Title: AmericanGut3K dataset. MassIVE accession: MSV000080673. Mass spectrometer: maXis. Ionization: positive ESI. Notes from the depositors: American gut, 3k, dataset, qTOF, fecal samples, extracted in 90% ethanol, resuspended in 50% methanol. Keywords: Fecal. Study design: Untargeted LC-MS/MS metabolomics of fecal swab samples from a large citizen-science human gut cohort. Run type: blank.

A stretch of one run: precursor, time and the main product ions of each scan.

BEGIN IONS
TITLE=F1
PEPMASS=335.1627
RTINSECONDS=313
117.0707 8
195.9756 8
227.1719 8
227.2071 6
230.9405 7
238.9071 7
241.0864 7
256.8904 8
264.0817 5
275.1162 6
289.8848 5
299.1404 8
317.1770 6
333.1089 7
335.1611 100
END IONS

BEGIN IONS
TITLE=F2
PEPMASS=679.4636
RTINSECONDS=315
123.0014 2
136.9175 3
150.9723 3
168.8588 2
196.0488 3
202.9904 2
207.1125 2
315.9175 3
366.8691 2
421.0210 3
437.1913 2
483.0330 2
502.7401 2
541.0736 2
543.1342 2
617.9795 2
619.0593 3
623.1876 2
627.0504 2
655.1632 3
655.9566 2
669.9253 2
676.5057 2
677.4516 3
679.4587 100
END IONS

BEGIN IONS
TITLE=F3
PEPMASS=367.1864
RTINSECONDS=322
156.0920 8
165.0944 13
225.1476 7
310.0919 5
318.9177 9
345.2178 5
347.1280 13
360.0899 6
365.1327 7
365.2246 5
367.1908 100
END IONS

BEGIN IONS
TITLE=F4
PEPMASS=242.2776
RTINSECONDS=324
119.0901 93
137.1273 55
169.9381 55
195.0029 69
214.1519 100
221.9585 83
END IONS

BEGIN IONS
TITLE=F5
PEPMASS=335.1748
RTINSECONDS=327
85.1003 68
94.0962 81
107.9697 70
123.1134 62
124.0841 55
160.9249 68
173.0578 70
191.0870 57
194.1055 53
203.0672 47
207.0352 34
208.2236 72
237.0763 51
245.2260 64
255.1255 45
273.0033 51
275.0932 51
275.1582 36
280.8515 66
281.1261 51
296.2133 36
297.2007 51
304.0320 100
312.0134 51
317.1792 51
END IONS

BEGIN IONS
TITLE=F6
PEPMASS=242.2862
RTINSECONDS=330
85.0996 11
107.8778 5
180.0161 5
199.0979 7
215.0200 6
219.9539 4
221.9047 6
242.2831 100
END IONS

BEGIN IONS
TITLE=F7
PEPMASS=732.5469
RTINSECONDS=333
87.0487 25
117.0915 91
118.0976 25
125.0315 18
167.0895 21
175.1406 55
233.1839 24
276.9572 25
302.3158 14
310.2278 26
347.1563 14
350.2559 42
369.2708 18
408.9861 16
412.0396 16
417.1482 13
450.8545 17
458.0509 20
465.3326 16
524.3877 17
568.8054 17
580.2803 18
618.6656 17
637.0366 17
652.9388 24
657.0195 21
660.0485 30
667.0259 21
670.9988 34
686.9883 15
690.8576 21
690.9819 15
703.9362 19
715.5339 41
726.6613 15
732.5546 100
END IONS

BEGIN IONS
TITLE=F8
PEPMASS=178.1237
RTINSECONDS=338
117.0700 34
118.0760 48
119.0494 100
120.0531 96
131.0014 54
136.8819 29
155.9715 52
END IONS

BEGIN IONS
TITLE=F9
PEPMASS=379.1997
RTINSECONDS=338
92.0526 50
111.9640 59
114.0291 87
140.9577 43
193.1166 39
207.0341 57
216.9999 100
232.8804 54
247.9319 39
279.1484 63
286.9718 54
321.1733 57
349.0541 61
355.0102 43
377.0302 70
END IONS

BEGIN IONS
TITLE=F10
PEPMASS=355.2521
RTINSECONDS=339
151.0929 53
156.9598 66
159.1285 84
161.0970 61
195.1225 58
212.2486 53
245.1859 74
248.9264 79
264.0813 66
273.0595 55
296.9372 55
311.9913 42
313.2963 50
321.1793 53
331.2283 89
331.2835 53
332.3094 55
336.2047 79
336.2944 66
339.2322 100
355.2549 55
END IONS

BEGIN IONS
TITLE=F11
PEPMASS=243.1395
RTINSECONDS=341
85.0995 100
96.0561 30
99.1179 31
141.0482 39
174.9387 28
END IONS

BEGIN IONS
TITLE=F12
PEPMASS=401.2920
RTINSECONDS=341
163.1464 7
165.0018 14
170.9339 8
180.9296 8
253.9682 5
263.0319 8
323.1236 6
325.1719 6
356.7068 6
360.2519 6
367.0049 18
367.1479 4
376.9973 9
399.2526 8
401.2881 100
END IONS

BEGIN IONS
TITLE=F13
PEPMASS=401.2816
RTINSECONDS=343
125.0224 69
133.9721 24
217.9940 46
219.0546 28
220.1242 28
265.1785 28
295.9621 47
297.1961 30
311.2119 30
313.1672 20
319.2833 23
321.8611 31
335.0098 42
364.9426 25
365.1970 22
367.0048 100
378.9944 61
381.2614 28
387.0264 28
392.9714 40
399.1197 26
399.2627 23
399.3248 20
END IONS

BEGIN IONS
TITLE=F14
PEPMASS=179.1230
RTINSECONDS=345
119.0492 100
120.0576 55
154.9658 21
179.1261 22
END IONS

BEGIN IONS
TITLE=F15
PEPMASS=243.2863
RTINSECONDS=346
86.1071 34
99.1192 33
114.1364 17
145.0747 28
200.9541 21
212.1125 36
215.0255 41
219.9690 21
243.2848 100
END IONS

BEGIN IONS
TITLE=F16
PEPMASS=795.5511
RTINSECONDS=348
113.0032 6
136.9166 5
222.1836 6
233.1682 5
258.8542 4
270.1109 4
292.2195 7
349.7112 4
476.9726 5
487.2549 4
487.3174 4
505.3229 4
574.0646 4
661.0121 3
696.9131 3
709.3924 5
716.9144 5
729.9060 5
729.9638 5
734.9797 4
746.9022 3
781.5028 3
785.0062 4
791.5888 8
791.8682 3
792.5879 3
793.5971 4
795.5426 100
END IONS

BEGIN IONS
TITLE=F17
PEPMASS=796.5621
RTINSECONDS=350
153.9674 11
175.0858 7
175.1287 7
246.9183 7
292.9563 7
361.9572 8
380.1845 6
394.0637 16
397.7103 6
398.2485 8
456.9975 7
468.5248 12
546.9623 8
553.7727 8
563.9041 6
576.9984 5
589.0577 6
589.9919 6
599.1731 8
619.0201 5
649.4098 10
668.1751 5
698.7198 7
700.9414 5
704.0947 9
729.9403 5
733.9973 6
756.0298 13
759.0729 7
791.2506 6
793.3169 6
793.9191 5
793.9672 5
796.5527 100
END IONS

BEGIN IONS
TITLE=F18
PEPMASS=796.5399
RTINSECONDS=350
133.0444 100
184.9053 100
217.0296 70
257.1285 81
370.2351 96
384.1526 63
417.0836 89
488.9841 59
513.0361 70
515.1646 78
530.9913 59
533.8734 59
563.3892 70
593.9661 67
617.0997 85
632.9966 59
679.4552 63
697.0270 89
706.9760 81
711.9597 74
729.9829 85
730.9101 100
733.7476 74
737.0526 63
737.9106 67
738.5300 59
749.9275 63
758.0630 100
END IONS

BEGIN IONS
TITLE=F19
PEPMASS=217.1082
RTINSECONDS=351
74.9286 57
80.9475 63
125.0998 97
146.0089 89
151.9318 71
158.0734 86
189.1359 69
194.9234 66
209.8731 100
213.9657 51
END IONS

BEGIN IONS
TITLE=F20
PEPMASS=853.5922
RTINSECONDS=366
144.9562 8
174.8991 8
182.0931 8
198.1938 8
205.1374 5
233.1757 6
247.1255 7
306.9723 5
320.8149 5
341.8224 4
418.8006 5
421.2150 5
566.9974 5
590.9293 5
697.0038 6
698.9872 5
770.9879 4
792.7296 6
805.0295 7
806.9956 5
814.0767 6
850.6392 5
853.5892 100
END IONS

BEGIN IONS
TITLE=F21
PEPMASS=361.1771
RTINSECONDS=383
137.1376 9
165.0903 6
201.1802 11
247.0145 6
280.2635 9
290.8987 7
320.0176 5
327.2631 6
350.2917 7
358.9106 4
359.2387 12
359.3689 8
361.1752 100
END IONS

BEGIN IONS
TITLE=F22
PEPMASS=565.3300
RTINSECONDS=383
87.0438 84
151.0943 92
195.0881 95
200.0612 47
289.0139 42
289.1414 61
467.8186 74
477.4939 63
493.2393 53
507.3140 100
519.9846 55
524.2848 42
526.9403 47
562.2535 58
563.2942 47
563.3308 42
563.3865 74
END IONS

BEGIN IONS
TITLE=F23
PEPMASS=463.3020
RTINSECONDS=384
133.0764 7
140.9589 5
177.1673 7
199.0978 7
207.0322 5
255.0527 6
270.9982 8
283.1109 7
325.1807 6
339.2195 7
340.1690 6
378.1923 6
383.2311 5
384.2234 6
414.9348 5
417.9600 5
426.1870 7
446.2535 11
463.3088 100
END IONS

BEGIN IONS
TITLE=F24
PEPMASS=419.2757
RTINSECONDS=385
203.0997 10
203.1792 9
205.1088 9
208.9111 7
227.2005 12
285.2621 5
286.9872 11
334.1590 5
362.7902 6
365.2607 5
371.1767 5
383.1923 9
399.3018 7
419.2794 100
END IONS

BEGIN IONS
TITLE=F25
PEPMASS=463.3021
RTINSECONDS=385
99.9886 11
155.0663 6
253.1077 6
386.2188 9
437.1223 5
439.8380 5
441.8035 7
442.4666 15
447.1509 5
461.0038 6
461.1875 6
463.3071 100
END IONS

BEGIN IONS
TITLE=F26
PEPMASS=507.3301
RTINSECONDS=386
164.9276 6
172.1005 5
204.1923 8
226.9617 9
265.0938 8
267.1134 7
282.8379 7
332.0662 8
371.1611 14
421.2161 7
435.2111 7
468.2067 7
472.1488 6
488.3546 6
504.3636 5
505.2880 8
505.3251 7
507.3241 100
END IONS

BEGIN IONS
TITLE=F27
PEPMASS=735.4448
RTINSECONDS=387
115.1321 12
169.0840 13
199.0943 8
264.0099 7
323.1911 6
360.6791 10
363.7690 6
367.1871 6
385.8388 7
466.1237 9
492.7100 8
514.8410 6
515.3293 8
515.9657 10
565.2816 11
585.3964 7
612.8245 6
689.4290 16
692.1778 6
732.5595 13
735.4498 100
END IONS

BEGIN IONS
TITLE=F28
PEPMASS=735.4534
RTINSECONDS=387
87.0329 6
89.0601 9
159.1055 8
237.0288 7
257.8877 5
284.1158 7
313.2845 10
361.1858 8
380.9724 7
398.8065 10
409.2517 8
469.2461 6
506.7272 6
515.0154 6
521.2498 5
526.9868 6
528.8592 6
531.3165 7
566.9617 8
610.1962 5
619.4062 6
620.8945 9
655.9982 5
664.7831 7
673.9919 9
677.3964 5
689.4430 14
690.4022 6
690.4465 10
714.2480 5
718.2057 10
732.5176 9
733.0074 5
733.0745 7
733.4565 5
735.4504 100
END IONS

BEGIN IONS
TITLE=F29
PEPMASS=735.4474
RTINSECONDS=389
86.1052 8
117.0885 6
145.0655 6
157.1056 11
161.0983 6
178.1161 6
213.0370 6
284.7480 7
304.0783 6
317.0505 7
367.1647 9
372.8671 11
415.2276 8
432.1468 6
505.9290 8
582.9453 9
585.3839 6
590.3494 6
598.1018 5
603.0070 8
631.3870 7
631.4157 7
689.4054 6
689.4550 5
696.0002 5
696.2126 6
712.1298 13
731.5053 6
732.5200 6
733.4874 5
735.4547 100
END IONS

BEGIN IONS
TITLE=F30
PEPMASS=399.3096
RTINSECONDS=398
159.1179 7
206.1250 6
252.0962 6
253.0065 8
254.2199 6
275.8915 5
290.8312 5
336.1292 5
357.2245 12
358.8100 8
365.9984 12
367.0005 10
376.9995 9
377.2714 8
379.3051 5
399.3082 100
END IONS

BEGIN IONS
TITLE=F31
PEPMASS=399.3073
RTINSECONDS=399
95.0859 5
160.9921 6
162.1050 5
268.0500 6
284.9396 5
287.0913 6
296.2952 5
299.1505 10
311.0164 5
329.1341 7
336.8809 5
363.1974 7
392.9875 5
393.9980 4
397.2532 5
399.3106 100
END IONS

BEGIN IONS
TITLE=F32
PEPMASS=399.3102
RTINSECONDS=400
133.9713 6
137.1376 8
149.9849 5
160.9843 6
166.9205 11
251.2013 5
273.1471 6
280.8565 8
308.1433 8
359.3319 5
364.0646 6
376.9167 8
377.0071 25
397.2389 5
397.2948 5
399.3056 100
END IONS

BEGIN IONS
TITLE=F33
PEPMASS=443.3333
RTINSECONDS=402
80.9470 4
138.9035 5
149.0913 4
191.0874 5
210.9074 6
255.2319 6
261.1731 5
262.1781 6
281.0861 5
292.7240 7
295.3545 8
310.9666 6
344.8529 6
359.0602 7
374.1326 4
381.7274 5
386.2207 6
386.9647 6
416.8615 6
443.3369 100
END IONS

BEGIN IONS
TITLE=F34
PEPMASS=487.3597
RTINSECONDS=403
186.1227 6
255.1313 3
279.1572 5
305.2432 4
305.2723 5
324.6991 3
343.2128 5
346.1917 4
366.9101 5
409.9029 6
446.2872 5
465.0779 4
471.5590 5
487.3639 100
END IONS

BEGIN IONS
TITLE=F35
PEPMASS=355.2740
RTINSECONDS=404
97.0469 17
101.0418 36
113.0565 27
119.0576 22
121.0655 22
129.0536 20
131.0908 36
133.0858 17
201.0663 27
237.1838 15
254.7198 27
313.2919 14
331.3038 100
332.2985 22
353.1495 15
END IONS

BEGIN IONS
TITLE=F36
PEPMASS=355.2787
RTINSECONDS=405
77.0043 6
79.0197 4
93.0389 6
118.0777 4
121.0652 3
131.0875 8
133.1034 3
147.0845 3
161.0884 2
196.1723 5
252.0331 3
282.9220 4
295.2591 4
296.2703 4
313.2911 5
314.0856 2
314.3038 5
331.3075 25
332.3063 7
334.7656 3
339.3058 2
349.3174 5
353.1508 4
353.2752 3
355.2796 100
END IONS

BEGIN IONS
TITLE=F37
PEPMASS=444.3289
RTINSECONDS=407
96.0908 100
138.8710 49
160.0783 68
175.0394 57
441.7734 57
END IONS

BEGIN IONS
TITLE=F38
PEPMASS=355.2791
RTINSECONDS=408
96.0125 6
119.0167 7
129.0724 6
131.0942 6
135.1155 5
213.1266 4
241.1260 5
251.2705 5
308.8415 5
308.9599 4
313.2896 22
315.1891 7
331.2745 8
331.3051 28
332.2938 4
332.3279 7
333.3068 5
338.3286 6
353.1196 7
353.1934 3
355.2837 100
END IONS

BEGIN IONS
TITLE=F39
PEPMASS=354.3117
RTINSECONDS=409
75.0282 38
77.0045 32
85.0997 46
115.0804 50
117.0688 44
131.0882 38
132.0870 35
154.1170 35
155.1205 34
170.1615 34
197.0932 37
295.2823 24
311.2807 28
313.2807 24
331.2984 100
332.2959 49
333.2979 46
342.8646 38
END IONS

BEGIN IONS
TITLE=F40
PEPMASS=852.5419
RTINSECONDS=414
82.0626 15
115.0898 16
227.1726 13
241.0047 18
375.0952 21
384.9664 14
531.4503 11
555.0674 9
611.5650 14
643.4469 12
683.4028 10
747.4957 24
748.4893 9
787.0081 16
803.3998 10
805.5378 42
852.5309 100
END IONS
